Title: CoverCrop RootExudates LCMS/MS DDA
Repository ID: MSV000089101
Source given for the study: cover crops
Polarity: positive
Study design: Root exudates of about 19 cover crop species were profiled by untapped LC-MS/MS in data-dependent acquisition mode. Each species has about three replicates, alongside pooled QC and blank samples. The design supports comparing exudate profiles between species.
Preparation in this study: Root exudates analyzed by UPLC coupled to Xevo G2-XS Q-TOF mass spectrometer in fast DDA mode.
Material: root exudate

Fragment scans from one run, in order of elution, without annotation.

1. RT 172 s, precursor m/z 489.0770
174.0551 = 1.00 / 146.0582 = 0.85 / 146.0666 = 0.55 / 247.1306 = 0.46 / 215.1401 = 0.30 / 148.0612 = 0.24 / 243.1407 = 0.21 / 192.0636 = 0.20
243.1288 = 0.16 / 215.1316 = 0.15 / 127.0411 = 0.13 / 261.1467 = 0.12 / 86.0992 = 0.11 / 244.0146 = 0.10 / 225.1230 = 0.10 / 154.0037 = 0.10
144.0795 = 0.09 / 179.0541 = 0.08 / 229.1152 = 0.08 / 72.0803 = 0.08 / 202.0911 = 0.07 / 175.1211 = 0.06 / 357.2108 = 0.06 / 472.1594 = 0.06
450.6999 = 0.06 / 129.1049 = 0.05 / 215.1084 = 0.05 / 230.1394 = 0.05 / 128.0524 = 0.05 / 271.1124 = 0.05 / 318.0957 = 0.05 / 215.1528 = 0.05
130.0560 = 0.05 / 300.1163 = 0.05 / 405.2276 = 0.05 / 217.0970 = 0.05

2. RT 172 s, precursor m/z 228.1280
100.0771 = 1.00 / 183.0952 = 0.31 / 82.0667 = 0.27 / 146.0855 = 0.24 / 100.9384 = 0.22 / 141.1013 = 0.21 / 70.0641 = 0.20 / 128.0688 = 0.16
85.0456 = 0.14 / 211.0838 = 0.14 / 81.0529 = 0.14 / 113.1082 = 0.13 / 110.0931 = 0.12 / 212.1077 = 0.12 / 113.0129 = 0.12 / 114.0192 = 0.12
201.1123 = 0.12 / 183.0605 = 0.11 / 127.0823 = 0.11 / 117.0643 = 0.11 / 127.0483 = 0.11 / 128.0504 = 0.11 / 84.0808 = 0.11 / 116.0698 = 0.11
156.0753 = 0.11 / 84.0458 = 0.10 / 201.0688 = 0.10 / 83.0519 = 0.10 / 91.0549 = 0.10 / 67.0525 = 0.09 / 105.0739 = 0.09 / 127.0622 = 0.09
200.0807 = 0.09 / 111.9906 = 0.09 / 119.0846 = 0.09 / 111.0810 = 0.09

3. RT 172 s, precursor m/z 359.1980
254.1766 = 1.00 / 86.0971 = 0.41 / 324.1933 = 0.24 / 256.1932 = 0.19 / 255.1782 = 0.15 / 130.0963 = 0.12 / 158.0934 = 0.09 / 137.0588 = 0.08
70.0650 = 0.08 / 221.1170 = 0.08 / 238.1783 = 0.08 / 114.1015 = 0.08 / 116.0735 = 0.07 / 280.2034 = 0.06 / 221.1236 = 0.06 / 144.1127 = 0.05
129.1102 = 0.05 / 342.2018 = 0.04 / 175.1142 = 0.04 / 263.1840 = 0.04

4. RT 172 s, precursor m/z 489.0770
215.1380 = 1.00 / 146.0616 = 0.91 / 243.1352 = 0.75 / 174.0612 = 0.42 / 215.1463 = 0.40 / 247.1337 = 0.35 / 174.0525 = 0.34 / 148.0616 = 0.33
247.1245 = 0.31 / 192.0719 = 0.27 / 147.0655 = 0.15 / 225.1307 = 0.15 / 130.0516 = 0.14 / 201.1321 = 0.13 / 72.0816 = 0.13 / 127.0397 = 0.12
225.1212 = 0.12 / 148.0552 = 0.12 / 197.1272 = 0.11 / 261.1545 = 0.10 / 192.0590 = 0.10 / 216.1417 = 0.10 / 300.0908 = 0.10 / 284.1719 = 0.09
109.0267 = 0.09 / 300.1035 = 0.09 / 213.1711 = 0.09 / 86.0955 = 0.09 / 344.0950 = 0.09 / 244.0078 = 0.08 / 229.1169 = 0.08 / 175.0563 = 0.07
318.0984 = 0.07 / 226.0823 = 0.07 / 332.1252 = 0.07 / 201.1240 = 0.07

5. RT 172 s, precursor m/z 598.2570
436.2238 = 1.00 / 437.2211 = 0.14 / 265.0842 = 0.12 / 172.1466 = 0.11 / 437.2397 = 0.11 / 301.1621 = 0.10 / 301.1514 = 0.08 / 265.0941 = 0.08
187.0359 = 0.07

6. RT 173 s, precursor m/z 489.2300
215.1405 = 1.00 / 247.1301 = 0.46 / 243.1343 = 0.39 / 148.0565 = 0.24 / 148.0642 = 0.20 / 72.0813 = 0.18 / 114.0588 = 0.15 / 197.1275 = 0.14
146.0614 = 0.14 / 148.0713 = 0.12 / 244.1330 = 0.12 / 300.1208 = 0.11 / 174.0607 = 0.09 / 170.1205 = 0.09 / 197.1381 = 0.09 / 229.1264 = 0.09
130.0604 = 0.08 / 243.1481 = 0.08 / 216.1452 = 0.07 / 248.1338 = 0.07 / 225.1192 = 0.07 / 244.1477 = 0.07 / 225.1350 = 0.07 / 489.2241 = 0.06
230.1139 = 0.06 / 230.1262 = 0.06 / 174.0551 = 0.06 / 116.0777 = 0.06 / 110.0596 = 0.05 / 173.1324 = 0.05 / 346.1898 = 0.05 / 201.1201 = 0.05
129.0988 = 0.05 / 98.0981 = 0.05 / 194.1191 = 0.05 / 326.1509 = 0.05

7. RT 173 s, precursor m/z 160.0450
117.0567 = 1.00 / 129.0587 = 0.33 / 90.0461 = 0.24 / 128.0505 = 0.23 / 145.0557 = 0.22 / 117.0669 = 0.15 / 102.0462 = 0.15 / 115.0565 = 0.14
130.0605 = 0.13 / 130.0669 = 0.12 / 104.0520 = 0.12 / 89.0374 = 0.10 / 77.0413 = 0.09 / 101.0360 = 0.08 / 118.0591 = 0.08 / 91.0586 = 0.08
104.0593 = 0.08 / 145.0870 = 0.08 / 116.0504 = 0.07 / 103.0558 = 0.07 / 133.0543 = 0.07 / 103.0630 = 0.06 / 144.0473 = 0.05 / 90.0379 = 0.04

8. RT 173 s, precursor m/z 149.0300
77.0382 = 1.00 / 105.0328 = 0.64 / 105.0413 = 0.22 / 108.0441 = 0.13 / 106.0390 = 0.07 / 120.0458 = 0.06 / 122.0835 = 0.05 / 89.0352 = 0.05
127.0600 = 0.04 / 100.0370 = 0.04 / 89.0413 = 0.04 / 109.0502 = 0.04

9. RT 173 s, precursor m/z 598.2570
436.2223 = 1.00 / 437.2274 = 0.28 / 265.0872 = 0.27 / 172.1445 = 0.22 / 301.1539 = 0.14 / 436.2441 = 0.14 / 187.0401 = 0.08

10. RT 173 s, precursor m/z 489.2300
215.1399 = 1.00 / 243.1364 = 0.56 / 247.1302 = 0.55 / 130.0577 = 0.45 / 148.0591 = 0.45 / 146.0583 = 0.35 / 148.0699 = 0.25 / 376.1853 = 0.20
361.1740 = 0.19 / 192.0668 = 0.18 / 216.1398 = 0.16 / 86.0953 = 0.15 / 310.1392 = 0.15 / 174.0557 = 0.15 / 187.1149 = 0.15 / 129.0724 = 0.15
245.0724 = 0.15 / 173.0921 = 0.14 / 296.1989 = 0.14 / 446.2026 = 0.14 / 244.0154 = 0.14 / 183.0788 = 0.13 / 443.2275 = 0.12 / 197.1273 = 0.12
95.0531 = 0.11 / 134.0532 = 0.11 / 199.1857 = 0.11 / 258.1498 = 0.11 / 201.0993 = 0.10 / 227.1732 = 0.10 / 261.1425 = 0.10 / 407.1389 = 0.10
227.0554 = 0.09 / 433.6902 = 0.09 / 225.1391 = 0.09 / 115.0898 = 0.09

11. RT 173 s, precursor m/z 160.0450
117.0583 = 1.00 / 129.0572 = 0.33 / 128.0503 = 0.24 / 89.0396 = 0.21 / 102.0468 = 0.21 / 104.0496 = 0.06 / 77.0399 = 0.06 / 130.0610 = 0.06
90.0446 = 0.05 / 145.0500 = 0.05 / 144.0474 = 0.05 / 90.0503 = 0.05 / 115.0550 = 0.05 / 101.0449 = 0.05 / 130.0698 = 0.04 / 101.0387 = 0.04

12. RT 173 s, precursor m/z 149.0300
77.0383 = 1.00 / 105.0338 = 0.86 / 77.0461 = 0.14 / 134.0923 = 0.09 / 104.0491 = 0.07 / 106.0647 = 0.07 / 109.0509 = 0.05 / 78.0437 = 0.04
120.0399 = 0.04 / 106.0699 = 0.04
